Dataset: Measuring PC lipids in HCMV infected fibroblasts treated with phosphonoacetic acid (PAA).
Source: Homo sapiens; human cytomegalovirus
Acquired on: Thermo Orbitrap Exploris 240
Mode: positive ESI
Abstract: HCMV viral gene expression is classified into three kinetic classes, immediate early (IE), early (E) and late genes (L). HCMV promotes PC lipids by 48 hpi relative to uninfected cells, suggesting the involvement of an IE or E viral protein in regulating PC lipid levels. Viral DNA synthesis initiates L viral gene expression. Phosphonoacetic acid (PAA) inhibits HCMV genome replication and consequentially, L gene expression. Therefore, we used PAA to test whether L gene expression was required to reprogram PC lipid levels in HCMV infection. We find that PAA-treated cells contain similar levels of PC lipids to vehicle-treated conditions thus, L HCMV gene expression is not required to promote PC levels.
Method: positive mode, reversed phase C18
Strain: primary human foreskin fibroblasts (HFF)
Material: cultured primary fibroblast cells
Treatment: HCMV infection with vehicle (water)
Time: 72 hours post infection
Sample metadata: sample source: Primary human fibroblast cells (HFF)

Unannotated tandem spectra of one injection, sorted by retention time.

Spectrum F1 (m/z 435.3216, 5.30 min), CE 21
No.	ProductMz	RA
1	63.5091	858
2	114.3356	910
3	121.4990	999
4	122.4798	945
5	246.6372	861

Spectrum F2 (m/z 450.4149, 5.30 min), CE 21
No.	ProductMz	RA
1	60.0808	999
2	149.0234	40
3	391.2840	36
4	450.4147	68

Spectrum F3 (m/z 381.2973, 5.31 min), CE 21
No.	ProductMz	RA
1	67.0984	29
2	178.8651	29
3	381.2982	999

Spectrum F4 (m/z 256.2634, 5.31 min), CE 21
No.	ProductMz	RA
1	194.0090	5
2	256.2632	999

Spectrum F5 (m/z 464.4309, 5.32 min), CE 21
No.	ProductMz	RA
1	57.0699	24
2	74.0964	999
3	203.0849	48
4	464.4304	46

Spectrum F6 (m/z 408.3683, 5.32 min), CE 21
No.	ProductMz	RA
1	58.9308	398
2	60.0811	430
3	76.0684	404
4	81.9756	457
5	89.0597	413
6	92.1075	460
7	158.9641	536
8	184.0746	428
9	195.1221	650
10	260.8730	415
11	278.1879	424
12	391.3423	999

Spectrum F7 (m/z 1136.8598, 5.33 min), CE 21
No.	ProductMz	RA
1	173.1536	110
2	419.2430	7
3	440.0921	8
4	474.2238	7
5	543.1445	6
6	741.2101	8
7	987.5961	7
8	1136.8599	999

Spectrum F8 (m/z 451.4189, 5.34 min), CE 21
No.	ProductMz	RA
1	60.0808	999
2	61.0841	136
3	149.0232	26
4	392.2878	32
5	451.4184	81

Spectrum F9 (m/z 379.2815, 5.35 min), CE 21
No.	ProductMz	RA
1	61.0296	27
2	68.9331	26
3	74.8743	32
4	162.8278	27
5	183.9076	33
6	203.0853	152
7	298.2545	27
8	379.2821	999

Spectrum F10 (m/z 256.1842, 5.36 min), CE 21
No.	ProductMz	RA
1	88.0757	92
2	194.0091	89
3	256.1843	999

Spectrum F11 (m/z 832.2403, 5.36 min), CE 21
No.	ProductMz	RA
1	89.0809	45
2	149.0444	54
3	158.9644	63
4	182.8325	50
5	184.0738	80
6	213.7687	42
7	221.0848	109
8	239.0956	80
9	269.7818	47
10	281.0522	59
11	299.0611	221
12	341.3000	52
13	355.0703	376
14	359.0304	60
15	415.0368	115
16	429.0903	77
17	461.3296	48
18	462.1836	44
19	503.1099	60
20	522.0824	49
21	537.5709	57
22	832.2411	999

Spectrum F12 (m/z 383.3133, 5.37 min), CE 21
No.	ProductMz	RA
1	70.0773	10
2	135.8711	10
3	139.8225	10
4	203.0857	56
5	237.1808	11
6	253.2341	13
7	383.3133	999

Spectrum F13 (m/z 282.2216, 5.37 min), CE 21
No.	ProductMz	RA
1	51.9010	19
2	80.9278	19
3	154.1542	22
4	203.0850	107
5	236.9692	20
6	265.2532	34
7	277.2678	18
8	282.2217	999

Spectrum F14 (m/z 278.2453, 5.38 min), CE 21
No.	ProductMz	RA
1	71.0854	16
2	79.0698	13
3	149.0233	309
4	167.0340	112
5	190.9610	13
6	251.0705	16
7	278.2453	999

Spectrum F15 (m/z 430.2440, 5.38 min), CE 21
No.	ProductMz	RA
1	60.0809	100
2	92.0659	78
3	98.9842	140
4	112.9599	81
5	158.9640	856
6	186.9815	80
7	203.0854	537
8	220.0961	75
9	311.2943	210
10	430.2427	999

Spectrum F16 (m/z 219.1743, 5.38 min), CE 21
No.	ProductMz	RA
1	203.1416	17
2	219.1743	999

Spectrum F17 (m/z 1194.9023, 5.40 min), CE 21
No.	ProductMz	RA
1	138.8756	8
2	172.1069	8
3	173.1535	104
4	176.0977	7
5	203.0862	40
6	220.2427	8
7	225.0010	7
8	238.7261	8
9	254.1440	8
10	323.6900	8
11	350.0455	9
12	431.0881	9
13	432.8344	10
14	559.3521	8
15	674.4808	8
16	977.4430	8
17	1194.9028	999

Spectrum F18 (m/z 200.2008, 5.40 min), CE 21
No.	ProductMz	RA
1	74.0964	14
2	84.0808	7
3	98.0962	7
4	140.1433	322
5	147.8628	7
6	168.1746	10
7	200.2009	999

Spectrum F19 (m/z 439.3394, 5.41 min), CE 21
No.	ProductMz	RA
1	439.3394	999

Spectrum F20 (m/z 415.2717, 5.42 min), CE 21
No.	ProductMz	RA
1	57.0336	82
2	57.0700	49
3	75.0442	111
4	99.0260	34
5	117.9743	41
6	119.0858	79
7	123.1171	41
8	124.0347	32
9	131.0705	39
10	133.0859	35
11	267.2685	35
12	303.1461	53
13	341.3055	40
14	415.2729	999

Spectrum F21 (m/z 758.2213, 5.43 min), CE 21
No.	ProductMz	RA
1	106.1213	20
2	149.0448	75
3	160.1277	24
4	167.0553	23
5	178.9979	20
6	184.0736	97
7	221.0844	65
8	225.0430	42
9	239.0953	43
10	281.0509	155
11	299.0616	225
12	341.0183	78
13	344.9770	23
14	355.0701	135
15	359.0284	126
16	375.3274	21
17	413.2662	43
18	414.7955	22
19	415.0358	142
20	429.0891	103
21	479.8993	25
22	503.1044	93
23	758.2214	999

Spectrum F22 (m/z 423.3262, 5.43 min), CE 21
No.	ProductMz	RA
1	53.8940	38
2	80.0516	42
3	89.8593	34
4	91.9350	34
5	230.7958	37
6	281.1161	35
7	294.2742	36
8	337.9814	36
9	410.1547	41
10	423.3258	999

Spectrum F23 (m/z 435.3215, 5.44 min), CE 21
No.	ProductMz	RA
1	111.8703	95
2	233.2216	98
3	299.0444	82
4	379.4490	112
5	391.6624	92
6	435.3257	999

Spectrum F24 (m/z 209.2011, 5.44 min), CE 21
No.	ProductMz	RA
1	135.0805	8
2	149.0232	57
3	167.0334	11
4	209.2011	999

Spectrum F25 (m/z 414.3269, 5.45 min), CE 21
No.	ProductMz	RA
1	75.0441	44
2	80.9478	73
3	172.0079	71
4	203.0855	178
5	301.1410	286
6	302.1443	475
7	414.3217	999

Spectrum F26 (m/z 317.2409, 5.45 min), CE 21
No.	ProductMz	RA
1	102.1279	999
2	109.9116	230
3	114.9393	230
4	135.1100	187
5	162.0731	216
6	163.8063	194
7	179.1998	249
8	226.7488	231
9	275.0468	216
10	285.2992	367

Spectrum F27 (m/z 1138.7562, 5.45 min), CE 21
No.	ProductMz	RA
1	202.0665	32
2	203.0850	88
3	219.1741	60
4	228.2016	19
5	301.3290	18
6	379.1587	22
7	471.2378	26
8	563.2272	323
9	619.2903	199
10	675.3516	236
11	729.2907	192
12	731.4147	324
13	785.3544	83
14	787.4763	143
15	823.4087	28
16	841.4179	45
17	843.5363	108
18	1008.7642	18
19	1138.7517	999

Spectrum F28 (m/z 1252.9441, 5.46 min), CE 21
No.	ProductMz	RA
1	173.1536	111
2	175.1325	17
3	253.7394	9
4	254.7469	10
5	922.6873	10
6	1252.9435	999

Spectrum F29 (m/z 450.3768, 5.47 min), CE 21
No.	ProductMz	RA
1	60.0808	999
2	149.0236	37
3	391.2847	49

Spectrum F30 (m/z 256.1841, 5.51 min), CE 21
No.	ProductMz	RA
1	194.0093	91
2	256.1843	999

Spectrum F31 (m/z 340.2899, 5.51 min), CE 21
No.	ProductMz	RA
1	238.9735	5
2	289.3387	5
3	314.9704	5
4	340.2903	999

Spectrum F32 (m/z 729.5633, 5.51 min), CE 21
No.	ProductMz	RA
1	78.0294	25
2	88.9871	25
3	141.1108	29
4	146.1548	26
5	169.8652	28
6	175.0404	31
7	202.0898	43
8	301.1412	34
9	339.2879	77
10	413.2658	999
11	553.4733	29

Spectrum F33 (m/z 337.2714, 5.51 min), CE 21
No.	ProductMz	RA
1	97.1015	21
2	101.9773	16
3	148.0872	19
4	170.0728	17
5	202.0665	35
6	256.2636	28
7	267.2422	18
8	321.3148	30
9	337.2716	999

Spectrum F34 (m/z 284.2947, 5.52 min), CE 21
No.	ProductMz	RA
1	284.2945	999

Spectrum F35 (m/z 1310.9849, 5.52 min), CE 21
No.	ProductMz	RA
1	173.1537	97
2	202.0665	22
3	229.8092	14
4	233.1733	14
5	264.2126	13
6	540.5645	14
7	557.0624	14
8	608.3468	13
9	613.8007	14
10	619.6761	14
11	866.3062	14
12	883.8299	16
13	1258.1324	20
14	1310.9858	999

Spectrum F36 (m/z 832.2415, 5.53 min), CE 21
No.	ProductMz	RA
1	149.0445	71
2	161.1273	57
3	184.0733	136
4	203.0851	257
5	221.0844	115
6	225.0436	64
7	239.0948	114
8	281.0501	73
9	299.0619	234
10	319.2040	53
11	355.0698	532
12	359.0287	88
13	415.0350	117
14	429.0887	95
15	630.8933	58
16	751.2832	57
17	832.2392	999

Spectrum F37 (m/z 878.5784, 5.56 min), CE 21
No.	ProductMz	RA
1	238.2726	82
2	376.8839	101
3	415.1755	501
4	471.2392	423
5	497.0859	113
6	527.2993	709
7	563.2275	167
8	581.2393	189
9	583.3598	148
10	619.2900	155
11	637.2997	150
12	641.2600	93
13	731.4153	271
14	749.4238	131
15	865.6009	92
16	878.5804	999

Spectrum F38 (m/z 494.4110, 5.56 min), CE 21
No.	ProductMz	RA
1	75.9687	344
2	77.9377	388
3	102.1277	999
4	103.1312	987
5	415.7575	380

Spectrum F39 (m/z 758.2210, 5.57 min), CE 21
No.	ProductMz	RA
1	88.1122	24
2	132.1572	24
3	149.0451	94
4	184.0735	155
5	186.1736	27
6	221.0844	63
7	225.0441	28
8	239.0956	68
9	281.0510	164
10	285.0101	26
11	299.0617	335
12	322.2947	26
13	341.0175	128
14	344.9771	48
15	355.0705	110
16	359.0285	148
17	384.0189	27
18	415.0373	158
19	429.0882	205
20	503.1076	128
21	517.4512	26
22	517.6896	31
23	562.4064	26
24	758.2214	999

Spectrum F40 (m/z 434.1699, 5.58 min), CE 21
No.	ProductMz	RA
1	60.8907	235
2	203.0851	999
3	207.1616	196
4	237.0791	382
5	277.7449	189
6	333.3836	201
7	358.8056	216
